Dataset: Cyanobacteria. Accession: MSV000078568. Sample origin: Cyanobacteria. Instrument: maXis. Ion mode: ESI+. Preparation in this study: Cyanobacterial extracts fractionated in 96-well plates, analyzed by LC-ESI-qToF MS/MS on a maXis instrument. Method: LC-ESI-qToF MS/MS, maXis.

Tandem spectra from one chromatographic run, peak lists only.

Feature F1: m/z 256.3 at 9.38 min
256.3|100
256.2|4
256.1|4
240.3|5
233.9|4
224.2|4
201.2|4
175.6|5
158.0|5
123.5|4
115.0|4
108.0|5
105.2|4
65.9|6

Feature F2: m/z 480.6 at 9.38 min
480.5|100
464.5|8
441.3|5
416.2|5
414.7|7
345.2|6
311.2|6
285.3|6
243.9|5
134.1|9

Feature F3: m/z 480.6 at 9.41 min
480.6|6
480.5|100
478.8|6
469.7|6
463.5|6
460.3|5
436.4|6
392.7|7
297.9|5
278.9|5
256.3|6
175.0|6
159.0|6
106.5|6

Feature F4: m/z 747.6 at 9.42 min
747.5|15
711.5|7
711.4|32
710.8|9
710.4|54
709.4|100
708.9|7
693.4|6
681.2|7
679.6|7
678.6|11
387.2|6
336.9|7
227.0|6

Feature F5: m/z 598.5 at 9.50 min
598.6|8
598.4|100
596.9|9
596.6|9
596.4|15
587.9|8
587.4|9
562.4|8
542.5|10
430.9|16
254.6|9
236.1|9
227.0|29
144.1|8

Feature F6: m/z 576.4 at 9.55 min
576.5|9
576.4|100
576.1|6
573.9|7
573.5|6
573.4|12
566.4|6
371.2|6
365.2|6
320.7|7
288.9|6
264.1|7
120.6|8
77.7|6

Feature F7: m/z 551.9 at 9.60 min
551.9|73
532.2|65
481.3|67
445.3|83
418.3|83
417.2|85
346.9|80
293.2|65
284.6|83
276.2|70
268.3|70
214.2|72
159.0|100
68.9|75

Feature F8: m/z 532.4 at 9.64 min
532.4|100
530.5|28
530.4|9
529.9|7
521.4|10
495.8|7
452.8|7
385.4|7
377.2|8
336.7|7
329.2|7
326.9|7
310.2|7
227.0|10

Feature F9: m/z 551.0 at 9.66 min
551.4|100
549.3|80
546.5|68
543.9|65
506.5|66
337.3|68
282.3|66
243.2|75
243.1|75
226.9|90
216.8|77
214.2|86
173.2|63
115.1|68

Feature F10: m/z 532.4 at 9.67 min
532.4|100
530.5|11
530.4|11
529.4|10
529.4|7
521.9|9
521.4|13
499.9|8
465.2|7
327.7|7
227.0|9
188.1|7
159.0|7
146.1|8

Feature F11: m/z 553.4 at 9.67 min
553.6|8
553.4|100
551.4|9
551.3|28
493.3|11
417.3|9
392.9|8
379.3|8
284.5|10
281.9|8
276.2|8
272.2|9
271.0|8
213.0|9

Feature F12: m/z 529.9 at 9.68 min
528.4|88
528.3|91
528.3|82
527.4|93
522.4|86
489.9|81
465.1|74
419.2|77
404.8|79
395.2|77
177.1|89
175.0|89
163.2|74
122.1|100

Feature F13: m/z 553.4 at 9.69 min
553.8|5
553.4|100
553.3|5
553.1|6
551.6|10
551.6|5
551.4|5
550.6|8
521.3|5
510.5|5
323.2|5
282.3|5
243.7|5
185.6|5

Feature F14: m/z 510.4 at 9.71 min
510.7|5
510.6|13
510.6|7
510.5|5
510.3|100
508.6|41
508.5|39
467.3|6
449.8|5
373.2|6
358.8|5
306.9|14
261.5|5
254.1|5

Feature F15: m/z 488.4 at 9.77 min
488.3|100
485.3|8
477.3|9
457.1|9
453.8|8
453.4|8
351.2|8
345.2|8
314.2|11
243.7|8
227.0|9
219.0|10
190.2|8
125.1|8

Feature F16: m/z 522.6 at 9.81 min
522.6|100
520.6|3
516.7|2
488.3|6
482.0|2
452.8|2
388.3|2
354.4|2
320.9|3
270.3|2
202.3|2
188.1|2
184.9|2
81.6|2

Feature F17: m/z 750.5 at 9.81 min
750.4|2
713.4|10
712.4|20
711.5|3
711.4|55
710.4|40
709.4|100
695.4|2
695.0|2
694.3|2
693.3|7
653.3|2
546.7|3
126.9|2

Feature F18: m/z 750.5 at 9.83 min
750.4|5
713.4|5
712.4|30
711.4|59
710.4|51
709.4|100
695.3|6
694.4|5
693.3|4
654.3|3
653.3|4
252.9|3
226.9|4
135.0|3

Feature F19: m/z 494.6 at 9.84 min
494.7|11
494.6|100
492.6|16
471.2|10
450.0|9
362.9|10
357.1|9
356.9|9
301.0|9
294.9|10
289.9|9
226.9|22
184.9|10
133.1|10

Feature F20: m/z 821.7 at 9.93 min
821.6|100
819.0|6
818.6|7
818.4|7
617.1|6
608.9|7
522.6|6
460.8|6
380.0|9
362.9|6
308.0|6
227.0|20
216.9|6
176.0|7

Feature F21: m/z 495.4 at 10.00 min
495.6|23
495.3|100
493.2|2
492.6|3
487.4|2
430.9|2
370.5|2
362.9|3
270.3|2
243.3|2
242.3|2
227.0|10
205.9|2
204.9|2

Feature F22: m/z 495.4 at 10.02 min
495.6|26
495.3|100
495.2|3
493.6|2
492.6|3
471.7|2
469.1|2
427.3|2
425.1|2
362.9|5
288.9|2
270.3|2
227.0|14
133.1|2

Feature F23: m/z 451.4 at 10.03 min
451.4|100
448.3|5
435.4|5
435.2|5
414.3|9
413.3|23
378.2|5
341.2|5
271.2|5
253.9|5
252.9|6
184.9|4
167.1|5
138.1|7

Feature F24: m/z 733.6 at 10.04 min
733.6|9
733.5|100
566.9|13
498.9|16
458.2|11
430.9|17
307.1|7
294.9|16
292.9|9
287.1|7
285.1|8
263.1|7
227.0|14
159.0|8

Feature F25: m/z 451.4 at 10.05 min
451.4|100
449.3|5
448.4|6
434.5|6
397.5|6
385.2|6
381.3|5
368.5|5
341.5|5
335.1|5
283.2|6
250.9|6
191.0|6
147.1|5

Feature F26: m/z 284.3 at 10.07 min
284.3|100
282.3|3
267.4|2
254.9|2
254.6|1
215.2|1
211.1|2
186.2|1
175.5|1
172.5|1
172.2|2
129.3|2
113.9|2
107.7|1

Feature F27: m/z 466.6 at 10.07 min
466.8|5
466.5|100
466.3|9
464.3|4
463.3|6
448.0|4
400.8|6
369.2|7
343.2|6
301.5|6
242.3|4
214.3|7
155.0|4
83.9|4

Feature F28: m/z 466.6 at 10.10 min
466.5|100
466.3|7
464.5|4
464.3|4
459.0|3
426.1|3
399.8|4
387.3|3
352.8|4
321.1|4
280.7|3
242.3|4
226.9|7
211.4|4

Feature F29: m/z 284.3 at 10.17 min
284.5|4
284.3|9
284.3|100
282.2|3
266.3|4
259.9|4
245.9|4
225.4|4
219.2|3
157.1|4
116.6|5
102.8|4
97.1|3
77.0|3

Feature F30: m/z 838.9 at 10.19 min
770.8|14
710.4|9
702.9|23
639.9|10
634.9|16
566.9|21
498.9|12
430.9|11
362.9|22
362.9|22
294.9|10
227.0|100
159.0|12
158.9|11

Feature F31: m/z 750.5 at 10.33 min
750.4|3
713.4|3
712.4|18
711.4|53
710.4|48
709.4|100
694.3|4
693.3|7
227.0|3

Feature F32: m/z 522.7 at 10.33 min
522.6|100
520.5|2
519.3|2
483.3|2
388.8|4
385.2|2
356.0|2
320.9|4
317.2|2
270.3|4
240.9|2
227.0|4
184.9|5
73.9|3

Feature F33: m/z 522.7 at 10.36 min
522.6|100
520.6|3
501.4|2
476.8|1
434.9|2
388.9|4
358.1|1
337.9|1
320.9|2
293.1|2
288.9|1
270.3|2
233.1|1
184.9|1

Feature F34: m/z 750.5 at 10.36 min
750.4|3
713.4|4
712.4|24
711.4|52
710.4|42
709.4|100
695.3|3
694.3|3
693.4|6
655.3|3
494.6|4
362.9|3
227.0|3
159.0|4

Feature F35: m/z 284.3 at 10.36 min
284.3|10
284.3|100
266.3|4
245.2|6
243.9|4
190.8|5
179.9|4
169.2|4
163.7|6
135.1|5
118.4|4
114.1|4

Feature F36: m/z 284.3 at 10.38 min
284.3|100
284.1|3
284.1|3
268.3|3
247.2|3
235.7|4
203.2|3
194.9|3
183.4|3
160.8|3
135.1|3
122.3|4
112.2|3
45.3|3

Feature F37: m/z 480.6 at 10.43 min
480.5|100
442.3|4
371.2|4
355.9|4
353.6|4
343.1|5
256.3|4
256.3|4
243.3|6
242.3|8
204.0|4
166.9|5
135.1|4
122.1|4

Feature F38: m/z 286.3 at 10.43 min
286.3|100
286.1|6
284.3|87
284.3|5
267.3|5
246.9|5
245.9|5
233.9|6
220.9|5
216.8|6
187.1|5
126.5|6
125.1|6
113.1|5

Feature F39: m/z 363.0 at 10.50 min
363.0|9
362.7|10
361.3|7
361.2|8
252.9|8
250.9|8
227.0|8
227.0|100
184.9|7
159.0|8
159.0|36
155.1|9
92.0|7
91.0|8

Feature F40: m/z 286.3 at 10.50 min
286.3|100
284.3|7
284.3|75
284.1|8
269.3|7
261.9|8
253.9|8
253.1|7
209.4|9
182.4|8
162.4|9
150.7|7
72.5|7
70.9|9

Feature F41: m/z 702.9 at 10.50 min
701.4|11
700.7|9
699.4|10
683.6|9
566.9|15
498.9|30
430.9|100
352.8|11
294.9|14
229.0|10
228.0|10
227.0|80
174.9|9
159.0|44

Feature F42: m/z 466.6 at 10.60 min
466.5|100
466.5|6
466.3|7
430.3|6
385.2|6
372.8|6
293.8|6
266.0|6
232.9|6
227.0|11
221.9|8
208.0|6
197.8|7
163.3|6

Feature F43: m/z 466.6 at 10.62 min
466.8|5
466.5|100
466.3|6
464.5|5
464.5|10
463.8|5
441.9|7
440.9|5
421.3|6
375.2|6
352.8|6
271.3|7
227.0|7
159.0|7

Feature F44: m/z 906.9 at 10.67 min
904.7|11
770.9|23
702.9|10
634.9|28
602.6|11
566.9|20
494.6|24
488.9|12
362.9|28
283.3|10
227.0|100
216.9|17
151.4|10
111.7|12

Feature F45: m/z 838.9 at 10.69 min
838.8|15
838.7|12
838.6|12
770.9|22
702.9|37
634.9|29
567.9|17
566.9|66
498.9|17
431.9|13
430.9|35
362.9|29
227.0|100
159.0|20

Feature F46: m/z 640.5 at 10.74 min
640.6|3
640.4|100
639.0|4
638.5|4
637.4|2
542.6|2
436.9|2
347.3|2
301.2|2
283.3|2
273.2|2
226.9|4
220.9|2
141.0|2

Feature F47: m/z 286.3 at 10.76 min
286.3|100
284.3|13
284.3|26
271.2|6
268.3|9
249.9|5
247.1|5
226.2|5
216.9|7
215.5|7
186.0|5
183.1|5
179.1|8
121.1|5

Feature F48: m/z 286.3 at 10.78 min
286.3|100
286.1|8
284.3|10
284.3|20
281.9|6
268.3|6
267.9|6
243.9|5
243.0|7
220.4|7
148.0|6
109.9|5
109.4|5
74.6|5

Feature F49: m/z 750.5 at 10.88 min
747.9|9
746.8|21
713.4|8
712.4|14
711.4|57
710.4|73
709.4|100
549.2|7
494.6|10
430.9|10
291.2|7
252.9|7
227.0|13
159.0|12

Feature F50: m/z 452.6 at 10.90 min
452.5|100
452.3|12
450.8|10
435.4|10
385.2|11
383.1|8
362.9|11
352.8|11
261.0|9
227.0|24
222.7|9
184.9|10
171.0|9
159.0|9

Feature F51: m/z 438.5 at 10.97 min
438.8|2
438.6|2
438.5|100
438.4|3
438.3|2
438.2|2
435.8|2
371.2|11
369.5|2
301.2|2
253.9|2
219.1|1
214.2|2
202.2|2

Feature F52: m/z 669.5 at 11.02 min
669.6|7
669.5|100
647.8|5
640.4|6
632.5|6
631.5|6
554.8|5
498.9|7
430.9|15
362.9|6
243.2|5
227.0|24
159.0|7
157.1|5

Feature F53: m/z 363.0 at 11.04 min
363.3|6
363.2|6
363.2|6
362.7|8
361.2|9
361.2|5
330.7|8
325.0|7
252.9|13
228.0|10
227.0|100
161.0|6
160.0|10
159.0|81

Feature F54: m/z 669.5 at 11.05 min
669.5|100
668.0|7
667.7|5
667.5|13
667.4|5
632.5|5
631.5|8
603.4|4
430.9|8
362.9|5
311.3|8
226.9|26
159.0|12
146.1|4

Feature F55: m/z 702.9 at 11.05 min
669.5|10
634.9|11
566.9|23
498.9|14
457.9|10
431.9|13
430.9|66
384.1|9
363.9|12
362.9|30
294.9|17
243.9|12
227.0|100
159.0|52

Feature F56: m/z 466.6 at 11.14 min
466.9|6
466.6|8
466.5|100
466.3|12
464.5|13
464.3|8
421.2|7
399.2|5
326.3|7
226.9|14
216.9|6
184.9|5
159.0|5
94.4|5

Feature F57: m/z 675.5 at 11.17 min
675.4|100
673.6|12
672.6|16
642.9|15
640.4|10
632.5|13
542.4|10
472.9|11
371.2|10
344.9|10
283.3|12
227.0|15
187.6|12
142.9|14

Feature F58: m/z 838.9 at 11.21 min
770.8|15
729.8|8
706.8|8
702.9|30
699.5|10
635.9|9
634.9|24
566.9|52
498.9|13
430.9|49
362.9|9
227.0|100
164.7|9
159.0|11

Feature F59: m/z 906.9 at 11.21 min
906.8|12
841.7|14
770.9|22
703.9|16
702.9|15
634.9|17
631.3|18
587.3|15
555.2|12
537.2|16
498.9|12
362.9|28
294.9|22
226.9|100

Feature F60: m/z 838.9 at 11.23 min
805.5|10
771.9|11
770.9|24
702.9|50
634.9|23
567.9|17
566.9|30
498.9|16
431.9|9
430.9|23
362.9|28
228.0|11
227.0|100
159.0|11

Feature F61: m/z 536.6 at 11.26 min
536.6|100
534.6|5
533.9|5
533.8|4
533.3|5
499.3|5
492.8|4
453.8|8
371.2|5
345.5|5
336.9|5
296.3|4
284.3|7
184.9|4

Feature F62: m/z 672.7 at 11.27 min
672.6|35
671.0|20
670.5|19
670.0|55
669.5|100
656.5|11
617.5|10
602.4|11
447.9|12
430.9|12
227.0|35
178.0|10
159.0|17
135.9|10

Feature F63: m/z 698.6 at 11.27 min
698.6|10
698.5|35
696.6|15
634.9|11
631.5|20
566.9|28
498.9|19
430.9|40
362.9|21
312.3|14
311.3|11
226.9|100
159.0|12
102.3|9

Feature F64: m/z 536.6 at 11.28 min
536.6|100
536.5|9
534.6|9
533.8|8
533.6|8
531.4|6
498.1|6
318.8|9
285.3|6
284.3|6
284.3|7
266.0|9
254.3|7
228.2|6

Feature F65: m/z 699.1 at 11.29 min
699.0|27
695.6|8
634.9|19
633.5|9
631.5|13
566.9|32
498.9|11
430.9|36
362.9|23
311.3|10
228.0|13
227.0|100
189.1|8
159.0|30

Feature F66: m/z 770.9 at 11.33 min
770.8|7
770.7|12
702.9|7
634.9|10
566.9|23
498.9|31
462.9|7
431.9|7
430.9|26
362.9|20
330.2|9
301.2|8
227.0|100
159.0|19

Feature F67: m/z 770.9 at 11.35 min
770.8|19
704.7|12
702.9|14
634.9|27
632.5|12
566.9|27
498.9|40
430.9|38
410.8|12
362.9|33
336.9|14
294.9|15
227.0|100
159.0|24

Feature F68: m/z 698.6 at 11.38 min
698.7|8
698.6|8
698.5|100
634.9|15
631.5|10
578.3|7
566.9|28
430.9|39
362.9|12
311.3|9
294.9|7
228.0|9
227.0|53
159.0|18

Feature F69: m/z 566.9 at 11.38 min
566.6|8
564.6|10
549.4|8
527.9|8
466.5|9
431.9|13
430.9|47
363.9|12
362.9|56
295.9|10
294.9|13
227.0|100
159.0|35
139.6|10

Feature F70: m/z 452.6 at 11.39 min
452.6|7
452.5|100
452.3|8
400.3|8
385.2|6
320.9|7
315.0|7
259.0|7
255.2|8
191.0|6
187.4|6
184.9|6
161.0|7
101.1|6

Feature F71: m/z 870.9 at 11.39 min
870.7|12
868.6|18
867.6|12
634.9|12
632.5|12
566.9|12
498.9|10
430.9|21
420.9|14
362.9|17
229.0|14
227.0|100
173.2|10
92.3|12

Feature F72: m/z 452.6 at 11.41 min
452.5|100
452.3|9
452.3|9
450.4|9
436.5|10
434.2|8
342.0|8
321.9|8
315.0|9
309.2|9
300.3|8
256.3|8
242.3|9
228.3|9

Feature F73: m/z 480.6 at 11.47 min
480.5|100
480.5|84
419.3|6
373.7|5
365.3|5
343.1|5
271.3|5
252.9|5
228.3|6
228.2|5
227.0|6
214.1|5
155.0|6
73.4|5

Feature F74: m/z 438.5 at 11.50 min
438.5|100
438.5|19
438.3|12
438.2|10
436.3|8
436.2|12
371.2|19
369.2|9
367.0|10
365.2|9
254.9|10
232.9|9
214.3|10
199.3|8

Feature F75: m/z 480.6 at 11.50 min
480.5|100
480.5|68
478.8|10
478.5|12
478.3|9
415.3|7
413.3|10
347.3|7
284.3|7
278.2|8
268.3|6
256.3|10
229.2|11
228.2|9

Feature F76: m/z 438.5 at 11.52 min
438.5|100
438.3|6
438.3|7
438.2|6
436.5|7
409.4|6
372.2|7
371.2|17
369.2|8
369.0|6
304.1|6
242.9|7
223.1|7
121.7|7

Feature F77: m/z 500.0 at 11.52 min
497.6|19
496.6|33
430.9|9
388.8|8
363.9|6
362.9|16
313.9|6
294.9|6
252.9|6
227.0|6
227.0|100
184.9|6
159.0|32
91.0|7

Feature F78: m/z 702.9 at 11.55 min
701.4|9
700.5|8
699.5|24
699.0|35
566.9|10
498.9|25
494.6|9
431.9|16
430.9|37
362.9|37
228.0|12
227.0|100
159.0|29
126.0|10

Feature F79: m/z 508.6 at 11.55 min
508.6|100
506.6|17
506.5|12
503.6|8
474.4|7
440.1|7
371.2|8
280.0|8
270.3|8
256.3|7
254.3|7
216.9|7
206.2|7
203.0|7

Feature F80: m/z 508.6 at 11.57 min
508.6|100
506.6|15
506.5|12
505.5|12
466.6|8
439.1|10
397.2|8
371.2|11
320.4|8
268.3|8
256.3|9
238.1|8
125.0|9
111.4|9

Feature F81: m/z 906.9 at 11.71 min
903.6|10
771.9|12
770.9|19
767.4|10
702.9|15
566.9|19
498.9|13
430.9|26
362.9|21
294.9|12
229.0|11
228.0|10
227.0|100
159.0|24

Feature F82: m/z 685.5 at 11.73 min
685.6|1
685.6|1
685.4|100
683.4|1
447.9|1
379.9|1
227.0|1
119.1|1

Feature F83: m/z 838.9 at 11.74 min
770.9|12
702.9|21
670.6|6
634.9|9
585.4|11
566.9|34
498.9|8
430.9|13
364.9|6
362.9|24
298.9|6
294.9|8
227.0|100
159.0|19

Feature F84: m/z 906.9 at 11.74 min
838.8|11
770.8|17
744.5|8
704.9|12
702.9|12
634.9|18
566.9|11
498.9|8
430.9|33
418.3|8
362.9|34
245.1|9
227.0|100
159.0|8

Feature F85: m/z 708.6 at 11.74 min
708.5|67
705.5|19
665.5|17
664.5|52
663.5|97
607.4|24
552.3|39
551.3|55
497.3|15
496.3|33
495.3|100
440.2|14
439.2|34
227.0|21

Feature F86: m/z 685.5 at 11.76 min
685.4|100

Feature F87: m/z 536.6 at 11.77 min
536.6|100
536.5|27
535.0|7
534.6|10
533.4|8
508.4|8
489.8|8
430.9|10
425.5|7
288.9|8
284.3|18
268.1|7
227.0|7
64.3|8

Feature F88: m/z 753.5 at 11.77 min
753.4|15
712.4|11
711.4|32
710.4|11
709.4|27
703.4|5
687.4|20
686.4|37
685.4|100
548.9|6
447.9|8
323.0|6
312.3|5
227.0|13

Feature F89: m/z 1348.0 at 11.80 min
1347.9|11
1008.8|3
770.9|4
690.7|3
688.5|6
687.4|8
686.4|40
685.4|100
672.3|4
498.9|6
239.1|4
226.9|5
189.1|3
159.0|3

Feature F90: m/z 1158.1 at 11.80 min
1158.0|7
770.9|4
686.4|4
685.4|7
582.9|5
498.9|9
496.6|9
495.6|41
494.6|100
430.9|6
362.9|12
228.0|6
227.0|15
159.0|4

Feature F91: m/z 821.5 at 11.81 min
821.6|9
687.4|15
686.4|43
685.4|100
501.2|8
430.9|8
226.9|21
164.1|11
161.1|10
158.1|8
156.1|8
149.1|8
92.2|8
89.2|8
